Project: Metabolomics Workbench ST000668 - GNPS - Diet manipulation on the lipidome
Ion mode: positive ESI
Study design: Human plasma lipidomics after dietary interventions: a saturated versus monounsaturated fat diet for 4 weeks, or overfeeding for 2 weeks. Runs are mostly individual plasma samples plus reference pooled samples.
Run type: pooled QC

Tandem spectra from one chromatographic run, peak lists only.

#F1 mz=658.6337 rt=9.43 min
strong (>30%): 360.3512 640.6281
medium (5-30%): 163.0750
weak (<5%): 343.1505 360.1802

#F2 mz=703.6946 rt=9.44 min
strong (>30%): 640.6282 703.6942
medium (5-30%): 360.3518
weak (<5%): 658.5068

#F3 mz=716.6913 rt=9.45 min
strong (>30%): 640.6266 703.6951
medium (5-30%): 59.0627 360.3527 716.6920
weak (<5%): 703.5842

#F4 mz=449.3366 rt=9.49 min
strong (>30%): 149.0235
medium (5-30%): 59.0626 167.0347 279.1599 391.2842 449.3372
weak (<5%): 191.0699 209.0800

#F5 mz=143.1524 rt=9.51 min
strong (>30%): 130.1596
medium (5-30%): 59.0610 143.1556
weak (<5%): 60.0449

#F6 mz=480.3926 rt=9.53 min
strong (>30%): 413.2682 478.3893
medium (5-30%): 88.1122 89.1186 149.0214 219.0546 237.0591 279.0983 391.2794 436.3421 480.3910
weak (<5%): 172.9887 177.0089 177.0450 191.0705 192.0182 195.0164 219.0898 234.0640 237.0974 279.1597 299.0601 301.1353 411.9513 413.3162 413.6870

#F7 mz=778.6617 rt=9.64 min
strong (>30%): 743.6187 778.6547
medium (5-30%): 255.0524 271.0473 289.0585 491.3390 507.3340 761.6292
weak (<5%): 239.0574 261.0264 331.1048 479.3013 551.3965 567.3907 731.5825 760.6438

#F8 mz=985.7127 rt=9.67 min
strong (>30%): 980.2767 985.7090
medium (5-30%): 299.0611 355.0684 429.0876 503.1063 963.7225
weak (<5%): 239.0949 359.0270 655.4897 980.7517

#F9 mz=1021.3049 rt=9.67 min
strong (>30%): 980.2747 985.7075 1021.3035
medium (5-30%): 59.0626 963.7262 986.2578
weak (<5%): 985.2747

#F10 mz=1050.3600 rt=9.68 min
strong (>30%): 985.7045 1021.3020
medium (5-30%): 980.2736 1021.7750 1050.3505
weak (<5%): 88.1127 963.7207 986.2446

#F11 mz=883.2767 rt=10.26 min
strong (>30%): 883.2755
medium (5-30%): 578.8149 579.8213 580.8261 581.8338 610.8715 611.8780 612.8835
weak (<5%): 577.8032 582.8320 609.8630 613.8890 880.4240

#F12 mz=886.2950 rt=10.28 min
strong (>30%): 581.8344 886.2950
medium (5-30%): 580.8279 613.8905 883.2767
weak (<5%): 578.8154 579.8217 582.8375 610.8719 611.8782 612.8837 614.8943

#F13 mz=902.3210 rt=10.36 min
strong (>30%): 597.8632 902.3230
medium (5-30%): 613.8914
weak (<5%): 596.8546 598.8663 612.8853 614.8936

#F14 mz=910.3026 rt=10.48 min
strong (>30%): 910.3022
medium (5-30%): 605.8408 606.8472 607.8522 608.8599 609.8638 610.8733 611.8795
weak (<5%): 604.8373 606.8849 612.8840 613.9011 907.3635

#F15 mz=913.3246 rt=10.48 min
strong (>30%): 913.3177
medium (5-30%): 608.8599 609.8666 610.8728 611.8788 612.8842 910.3004
weak (<5%): 605.8383 606.8461 607.8524 613.8909

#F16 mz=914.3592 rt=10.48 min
strong (>30%): 609.8651 610.8715 611.8777 612.8845
medium (5-30%): 608.8589 613.8904
weak (<5%): 614.8920 911.3930

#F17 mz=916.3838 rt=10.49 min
strong (>30%): 611.8762 612.8825 613.8891
medium (5-30%): 610.8723 614.8949
weak (<5%): 609.8648 913.4031 914.3246

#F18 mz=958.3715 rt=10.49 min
strong (>30%): 611.8774 612.8843 613.8896 958.3716
medium (5-30%): 59.0626 610.8700 916.3336
weak (<5%): 614.8922

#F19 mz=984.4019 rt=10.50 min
strong (>30%): 958.3697 984.3997
medium (5-30%): 88.1127 611.8753 612.8798 613.8871 916.3376

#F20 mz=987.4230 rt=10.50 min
strong (>30%): 958.3713 987.4221
medium (5-30%): 88.1130 611.8772 612.8842 984.3994
weak (<5%): 610.8744 613.8874 916.3410 984.2586

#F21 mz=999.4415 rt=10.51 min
strong (>30%): 987.4218
medium (5-30%): 958.3718 984.4009
weak (<5%): 102.1280 611.8754 612.8823

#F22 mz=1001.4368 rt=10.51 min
strong (>30%): 987.4224 1001.4379
medium (5-30%): 102.1283 958.3739 984.4001 999.2941 999.4240
weak (<5%): 611.8813 613.8895 919.2866

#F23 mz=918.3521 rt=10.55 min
strong (>30%): 612.8834 613.8884 614.8964 918.3455
medium (5-30%): 615.5104 615.8933
weak (<5%): 611.9211 615.7001 915.4051

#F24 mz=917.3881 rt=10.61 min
strong (>30%): 612.8839 613.8912
medium (5-30%): 611.8787 614.8943

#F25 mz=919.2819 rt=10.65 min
strong (>30%): 613.8900 614.8943
medium (5-30%): 615.8961
weak (<5%): 612.8842

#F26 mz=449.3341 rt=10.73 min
strong (>30%): 391.2855 413.2647
medium (5-30%): 59.0617 149.0217 167.0335 209.0801 279.1602 301.1386
weak (<5%): 149.0460 151.0250 191.0695 393.3137

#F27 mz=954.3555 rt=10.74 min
strong (>30%): 579.5328 954.3573
medium (5-30%): 391.2844 413.2653 478.3896 492.4019 515.4149 694.5325
weak (<5%): 143.0167 327.2964 329.2112 407.2580 532.3843 532.4449 677.5897

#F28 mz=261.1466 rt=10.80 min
strong (>30%): 141.0058 158.0143 159.0174 201.0662 227.1784 242.9714
medium (5-30%): 55.0568 98.9790 99.9834 196.0564 200.0601 222.9028 223.1393 237.0610

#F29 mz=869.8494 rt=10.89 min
strong (>30%): 580.5374 581.5408 582.5441
medium (5-30%): 579.5335

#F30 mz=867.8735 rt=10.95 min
strong (>30%): 579.5325 580.5365
medium (5-30%): 578.6845 581.5444 582.1104 582.2990 582.4822 865.0418
weak (<5%): 253.2532 254.2569 577.6837 581.7554 581.8076 581.9105 581.9446 582.6750

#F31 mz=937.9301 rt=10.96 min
strong (>30%): 88.1135 579.5338 580.5378
medium (5-30%): 89.1162
weak (<5%): 867.8202 871.7731 934.8929

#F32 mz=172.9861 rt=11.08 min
strong (>30%): 149.0235 149.9718
medium (5-30%): 54.9402 69.9621 121.0318 131.9626 149.0364 172.9838
weak (<5%): 71.9396

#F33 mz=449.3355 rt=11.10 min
strong (>30%): 413.2665
medium (5-30%): 59.0625 149.0228 301.1412 391.2857
weak (<5%): 167.0333 191.0709 209.0799 279.1602 383.3333

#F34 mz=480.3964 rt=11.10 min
strong (>30%): 413.2656
medium (5-30%): 88.1130 89.1154 301.1389 391.2861
weak (<5%): 149.0230 209.0841 279.1598 383.3365 449.2928 449.3300

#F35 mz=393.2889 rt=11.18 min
strong (>30%): 149.0226 150.0266 151.0279
medium (5-30%): 167.0325 168.0374 169.0386 191.0683 192.0733 209.0798 210.0822 281.1655 393.2889
weak (<5%): 57.0738 71.0869 121.0299 193.0737 211.0838 280.1626

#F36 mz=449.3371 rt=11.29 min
strong (>30%): 59.0627
weak (<5%): 368.3426

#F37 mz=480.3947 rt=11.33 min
strong (>30%): 413.2665 478.3891
medium (5-30%): 88.1128 89.1168 369.3509 391.2802
weak (<5%): 149.0232 209.0801 279.1654 383.3208 391.2973 476.8526 478.4344 480.3965

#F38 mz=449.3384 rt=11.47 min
strong (>30%): 59.0624 149.0225
medium (5-30%): 191.0687 209.0812
weak (<5%): 318.9814

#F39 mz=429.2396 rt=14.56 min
strong (>30%): 429.2377
medium (5-30%): 383.3292
weak (<5%): 59.0611 165.0907 178.9573 384.3304
